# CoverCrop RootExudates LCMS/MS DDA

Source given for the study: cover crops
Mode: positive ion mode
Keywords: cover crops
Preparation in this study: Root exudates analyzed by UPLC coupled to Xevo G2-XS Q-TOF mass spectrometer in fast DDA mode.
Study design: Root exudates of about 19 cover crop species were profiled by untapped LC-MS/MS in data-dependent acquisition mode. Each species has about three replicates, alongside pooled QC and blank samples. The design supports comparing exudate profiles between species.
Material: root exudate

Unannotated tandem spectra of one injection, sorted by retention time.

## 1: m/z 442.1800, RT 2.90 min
m/z	Abund
262.145	10000
232.136	3679
214.127	3408
280.152	3186
160.069	2289
183.124	2130
424.185	2085
244.140	2064
442.177	2036
160.085	2024

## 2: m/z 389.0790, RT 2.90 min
m/z	Abund
215.052	10000
285.061	8970
273.092	5970
273.105	3635
204.980	2641
232.059	2590
273.113	1978
344.199	1549
345.160	1545
219.151	1466

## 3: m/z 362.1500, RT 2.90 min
m/z	Abund
344.171	10000
126.055	6006
149.022	5093
207.067	2372
172.089	1991
208.132	1792
326.160	1672
232.058	1602
262.078	1547
216.077	1427

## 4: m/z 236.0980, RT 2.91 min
m/z	Abund
154.049	10000
107.087	4766
190.123	3801
154.056	3711
91.054	3057
162.128	2546
108.082	2244
136.087	2084
134.096	1820
105.068	1788

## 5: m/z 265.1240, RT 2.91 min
m/z	Abund
120.081	10000
219.146	4985
166.050	2983
118.066	2773
183.082	2260
136.072	1816
93.072	1798
91.057	1759
124.051	1732
121.083	1654

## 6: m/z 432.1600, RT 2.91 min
m/z	Abund
110.071	10000
173.130	2869
127.038	2373
401.201	2372
249.100	1785
401.216	1609
201.117	1488
201.132	1404
156.078	1393
232.060	1393

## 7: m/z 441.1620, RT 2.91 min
m/z	Abund
357.146	10000
166.054	5781
262.105	5605
166.045	4094
358.145	3726
119.027	3364
133.066	3286
122.065	3252
122.059	3147
214.076	2717

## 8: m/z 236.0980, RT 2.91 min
m/z	Abund
154.050	10000
190.124	7554
107.086	5649
162.128	4780
135.081	2627
144.086	2605
91.053	2457
136.085	2068
109.052	1998
91.059	1952

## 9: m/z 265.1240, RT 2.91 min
m/z	Abund
120.080	10000
103.057	3081
219.151	2139
206.132	1960
91.060	1482
184.069	1351
121.081	1179
165.078	1069
134.099	1047
124.052	974

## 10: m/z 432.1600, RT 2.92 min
m/z	Abund
110.073	10000
127.039	9185
173.125	4031
249.102	3435
415.176	2283
232.059	2245
158.097	2170
401.216	2125
173.134	2104
267.115	2048

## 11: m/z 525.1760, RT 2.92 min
m/z	Abund
120.082	10000
221.100	5376
221.088	4927
124.039	4221
285.084	4175
157.073	3271
96.045	2603
258.118	2559
241.098	2085
243.111	2068

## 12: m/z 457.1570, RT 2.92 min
m/z	Abund
208.062	10000
238.074	4272
120.086	3406
278.103	3267
278.113	3228
232.106	3035
130.056	2227
166.087	2083
232.093	2069
194.083	2064
